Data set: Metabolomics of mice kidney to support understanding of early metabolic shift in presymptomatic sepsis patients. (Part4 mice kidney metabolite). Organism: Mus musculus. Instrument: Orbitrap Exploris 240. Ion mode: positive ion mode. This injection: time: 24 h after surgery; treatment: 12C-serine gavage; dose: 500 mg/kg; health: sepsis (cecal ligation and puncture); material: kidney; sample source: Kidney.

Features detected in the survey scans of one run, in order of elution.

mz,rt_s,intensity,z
738.348,347,3.1e5,2
292.130,347,3.0e5,-
538.783,347,2.8e5,2
282.143,348,1.7e6,1
258.074,348,1.4e6,1
184.097,348,1.1e6,-
449.783,348,7.0e5,-
493.148,348,5.6e5,-
269.159,348,4.4e5,-
501.253,348,4.1e5,-
554.626,348,3.2e5,3
591.299,348,3.1e5,2
721.866,348,3.1e5,2
393.225,348,3.0e5,-
598.308,348,2.6e5,2
395.229,348,2.6e5,-
516.755,348,1.2e6,2
450.767,348,4.5e5,2
312.130,348,3.0e5,-
660.379,348,2.7e5,-
300.192,348,2.6e5,-
379.198,348,2.5e5,-
179.070,349,1.8e6,-
517.276,349,1.5e6,2
384.115,349,7.7e5,-
206.139,349,6.9e5,-
136.076,349,6.4e5,-
542.338,349,4.3e5,3
427.583,349,3.7e5,-
618.365,349,3.6e5,3
640.871,349,3.5e5,2
569.797,349,3.5e5,-
104.053,349,3.0e5,-
331.198,349,2.9e5,-
159.149,349,2.8e5,-
221.170,350,1.0e6,-
288.192,350,7.8e5,1
404.193,350,7.6e5,1
430.278,350,6.0e5,-
193.138,350,3.2e5,-
104.071,350,3.0e5,-
613.367,350,2.8e5,-
218.079,350,2.7e5,-
213.160,350,2.5e5,-
467.348,350,2.5e5,-
458.309,350,1.0e6,1
254.094,350,8.4e5,-
247.129,350,8.1e5,-
143.118,350,7.3e5,-
659.373,350,5.7e5,-
284.134,350,5.7e5,-
476.266,350,5.6e5,-
340.150,350,4.9e5,-
362.132,350,4.8e5,-
211.105,350,4.8e5,-
297.145,350,4.4e5,-
446.273,350,4.4e5,-
373.280,350,4.1e5,-
431.219,350,3.8e5,-
335.206,350,3.3e5,-
256.091,350,3.1e5,-
372.225,350,2.8e5,-
501.314,351,1.6e6,-
373.256,351,8.8e5,-
523.257,351,6.8e5,2
568.809,351,6.2e5,2
607.331,351,4.2e5,-
345.213,351,3.5e5,-
382.245,351,3.4e5,-
245.090,351,3.1e5,-
559.285,351,2.5e5,-
551.250,351,2.5e5,-
405.271,352,1.6e6,-
157.133,352,1.4e6,-
597.373,352,8.8e5,1
185.128,352,8.1e5,-
274.176,352,6.2e5,-
423.235,352,5.7e5,-
544.765,352,4.2e5,2
500.233,352,3.4e5,-
241.095,352,3.1e5,-
373.244,352,3.0e5,-
572.259,352,2.8e5,2
608.692,352,2.5e5,3
303.064,352,2.5e5,-
87.044,352,1.8e6,-
101.023,352,1.0e6,-
133.049,352,9.9e5,-
155.031,352,9.2e5,-
401.287,352,5.2e5,1
145.086,352,3.5e5,-
584.339,352,3.0e5,3
304.186,353,1.1e6,1
290.171,353,1.0e6,-
256.850,353,9.8e5,3
300.217,353,9.4e5,-
312.153,353,9.0e5,-
326.169,353,8.5e5,1
502.298,353,5.1e5,-
389.239,353,3.9e5,-
522.304,354,1.9e6,1
476.234,354,1.6e6,1
215.139,354,1.1e6,1
499.255,354,8.4e5,2
359.229,354,8.3e5,-
306.145,354,6.4e5,-
261.655,354,4.2e5,-
692.373,354,3.9e5,1
451.732,354,3.3e5,2
375.260,354,3.0e5,-
726.834,354,2.5e5,2
407.185,354,1.5e6,-
275.110,354,1.0e6,-
331.198,354,9.6e5,1
281.099,354,6.3e5,-
353.180,354,4.1e5,-
679.346,354,4.0e5,1
393.212,354,3.6e5,-
663.353,354,3.6e5,3
677.706,354,3.4e5,3
269.160,354,3.4e5,-
453.234,354,3.1e5,-
563.286,354,2.6e5,-
620.667,354,2.5e5,3
369.175,354,2.5e5,-
270.155,355,2.3e6,-
501.754,355,2.0e6,2
254.094,355,6.8e5,-
235.118,355,6.4e5,-
207.123,355,4.9e5,-
314.716,355,3.4e5,-
566.294,355,3.1e5,-
308.197,356,9.0e5,-
350.171,356,6.5e5,-
113.060,356,5.8e5,-
276.181,356,5.2e5,-
393.726,356,4.7e5,-
85.065,356,4.3e5,-
242.666,356,3.9e5,-
347.193,356,3.6e5,-
487.782,356,3.3e5,2
451.259,356,3.2e5,2
258.170,356,2.8e5,-
509.955,356,2.7e5,3
344.211,356,1.6e6,2
184.097,356,7.4e5,-
300.099,356,5.7e5,-
386.213,356,5.0e5,-
345.145,356,4.0e5,-
268.184,356,3.9e5,-
428.287,356,3.3e5,-
159.102,356,3.0e5,-
264.188,356,2.7e5,-
253.152,357,1.5e6,-
278.117,357,1.2e6,-
248.095,357,1.0e6,-
461.334,357,8.1e5,-
313.122,357,6.6e5,-
755.077,357,5.8e5,3
394.744,357,5.2e5,-
393.266,357,5.1e5,-
552.969,357,4.4e5,3
388.219,357,3.9e5,-
566.810,357,3.3e5,-
393.225,357,3.2e5,-
288.192,358,2.0e6,-
361.198,358,1.2e6,-
351.693,358,1.1e6,2
310.174,358,6.0e5,-
199.144,358,5.4e5,-
426.235,358,4.6e5,-
373.281,358,4.3e5,-
666.361,358,2.9e5,-
344.228,358,2.9e5,-
657.321,358,2.6e5,-
735.056,358,2.6e5,3
526.863,358,2.5e5,2
336.203,358,1.9e6,-
246.145,358,8.0e5,-
293.190,358,5.4e5,2
831.421,358,5.4e5,1
680.292,358,4.6e5,-
709.856,358,4.4e5,2
425.251,358,4.3e5,-
460.276,358,4.2e5,-
268.127,358,3.5e5,-
702.379,358,3.2e5,-
853.403,358,2.5e5,1
334.161,358,2.5e5,-
429.242,359,1.4e6,3
671.055,359,1.3e6,3
335.188,359,6.8e5,2
283.126,359,6.6e5,-
473.572,359,5.6e5,3
601.335,359,4.5e5,-
211.058,359,4.3e5,-
541.792,359,3.9e5,2
488.319,359,3.5e5,-
403.255,359,3.4e5,-
290.171,359,2.9e5,-
190.107,359,2.7e5,-
462.238,360,2.0e6,1
210.074,360,1.5e6,1
255.132,360,1.1e6,-
170.081,360,9.7e5,-
133.086,360,6.8e5,-
332.218,360,6.5e5,-
142.086,360,5.5e5,-
722.388,360,5.3e5,3
658.341,360,4.9e5,3
580.620,360,4.9e5,3
171.065,360,4.6e5,-
76.039,360,3.8e5,-
503.830,360,3.8e5,-
215.139,360,3.7e5,-
496.240,360,2.7e5,-
172.097,360,2.6e5,-
274.213,360,1.2e6,-
256.175,360,7.7e5,-
364.755,360,7.2e5,2
251.106,360,7.0e5,-
576.020,360,5.4e5,-
359.229,360,5.3e5,-
552.777,360,5.0e5,-
651.013,360,3.4e5,3
533.258,360,3.1e5,-
388.233,360,2.9e5,-
538.810,361,1.5e6,2
267.134,361,1.4e6,1
219.134,361,1.4e6,-
304.187,361,7.5e5,-
317.179,361,7.2e5,3
401.287,361,4.2e5,-
326.169,361,4.0e5,-
269.111,361,3.9e5,-
229.118,361,3.6e5,-
625.859,361,3.1e5,-
201.123,361,3.1e5,-
302.208,362,1.1e6,1
575.818,362,9.4e5,2
648.689,362,8.3e5,3
351.243,362,4.2e5,3
526.361,362,3.9e5,-
195.076,362,3.7e5,-
324.190,362,3.7e5,-
171.113,362,3.3e5,-
120.044,362,3.3e5,-
677.012,362,3.3e5,3
173.165,362,3.1e5,-
479.296,362,3.1e5,-
455.741,362,2.9e5,-
694.734,362,2.9e5,3
373.245,362,1.7e6,1
296.158,362,8.1e5,-
581.869,362,5.2e5,2
636.891,362,4.6e5,-
434.249,362,3.6e5,-
449.261,362,3.2e5,2
292.133,363,7.0e5,-
451.267,363,6.7e5,-
306.179,363,6.0e5,2
553.299,363,4.5e5,2
257.093,363,4.2e5,-
313.186,363,3.2e5,-
398.738,363,3.0e5,-
728.096,363,2.9e5,3
347.883,363,2.8e5,-
428.274,363,2.7e5,2
428.525,363,2.6e5,-
442.757,364,1.2e6,2
260.161,364,1.2e6,-
520.260,364,9.9e5,-
275.100,364,8.0e5,-
597.763,364,7.7e5,-
570.697,364,6.9e5,3
317.147,364,5.1e5,-
242.150,364,4.5e5,-
453.258,364,4.3e5,-
503.288,364,4.1e5,-
619.299,364,3.3e5,-
456.767,364,3.0e5,2
580.825,364,2.7e5,2
771.154,364,2.5e5,-
404.921,364,1.5e6,3
822.736,364,7.0e5,3
244.154,364,6.0e5,-
536.828,364,5.9e5,-
491.257,364,4.4e5,-
612.387,364,4.1e5,3
135.102,364,3.9e5,-
617.554,364,3.5e5,-
117.091,364,3.3e5,-
617.303,364,3.1e5,-
656.391,365,1.3e6,2
302.111,365,1.3e6,-
447.738,365,6.2e5,2
263.103,365,5.4e5,-
605.693,365,5.4e5,3
336.159,365,4.4e5,-
186.112,365,2.6e5,-
648.013,365,2.6e5,-
204.123,365,2.5e5,-
300.199,366,2.0e6,2
240.123,366,1.8e6,-
386.720,366,1.6e6,2
511.250,366,1.2e6,2
609.848,366,1.2e6,2
571.286,366,1.0e6,2
207.149,366,9.3e5,-
584.304,366,5.9e5,-
349.697,366,5.9e5,2
407.266,366,5.6e5,-
614.341,366,4.9e5,3
430.266,366,4.6e5,-
361.208,366,4.4e5,-
311.134,366,4.3e5,-
772.433,366,3.7e5,-
377.186,366,3.7e5,-
320.164,366,3.1e5,-
527.219,366,3.1e5,-
599.391,366,1.9e6,1
354.200,366,8.6e5,-
213.160,366,7.5e5,-
316.127,366,5.7e5,-
277.118,366,5.3e5,-
507.245,366,4.6e5,-
630.863,366,4.0e5,-
506.271,366,3.2e5,-
223.117,366,3.0e5,-
388.255,366,2.8e5,-
314.207,366,2.6e5,-
303.192,366,2.6e5,-
676.358,367,1.9e6,2
206.045,367,1.7e6,1
359.265,367,1.6e6,1
461.334,367,9.3e5,-
574.330,367,9.2e5,2
261.145,367,5.1e5,-
700.692,367,3.6e5,3
276.181,367,3.3e5,-
185.165,367,2.8e5,-
222.149,367,2.6e5,-
86.096,368,2.2e6,-
180.063,368,1.8e6,-
502.290,368,1.8e6,2
223.108,368,1.7e6,-
290.171,368,1.5e6,1
601.331,368,9.9e5,2
393.221,368,9.1e5,2
348.177,368,8.6e5,-
507.309,368,8.2e5,2
670.020,368,7.0e5,3
322.176,368,6.0e5,-
408.235,368,4.8e5,-
619.373,368,3.5e5,2
308.687,368,3.0e5,-
126.055,368,2.8e5,-
146.118,368,1.9e6,-
276.134,368,1.6e6,1
401.251,368,1.3e6,-
132.102,368,7.4e5,-
225.121,368,6.9e5,-
616.367,368,6.8e5,-
164.074,368,4.4e5,-
458.309,368,4.1e5,1
285.124,368,4.0e5,-
150.058,368,3.3e5,-
410.191,368,3.3e5,-
76.039,369,2.3e6,-
352.187,369,1.2e6,-
319.137,369,1.1e6,-
302.208,369,1.0e6,-
146.060,369,9.0e5,-
262.119,369,8.9e5,-
414.236,369,8.4e5,3
520.255,369,8.0e5,1
640.839,369,7.7e5,2
556.831,369,7.4e5,2
374.169,369,6.7e5,-
508.275,369,5.8e5,-
520.316,369,5.7e5,2
585.292,369,5.3e5,3
442.253,369,5.0e5,-
487.240,369,4.6e5,-
563.796,369,4.5e5,-
666.788,369,4.2e5,-
135.055,369,3.6e5,-
622.331,369,3.5e5,3
331.198,369,3.4e5,-
366.202,369,3.2e5,-
656.878,369,2.7e5,-
644.337,370,2.2e6,-
253.152,370,1.8e6,1
387.296,370,1.3e6,-
214.107,370,1.0e6,-
677.390,370,8.6e5,3
227.079,370,8.5e5,-
400.201,370,7.7e5,-
405.217,370,6.9e5,-
508.544,370,6.0e5,-
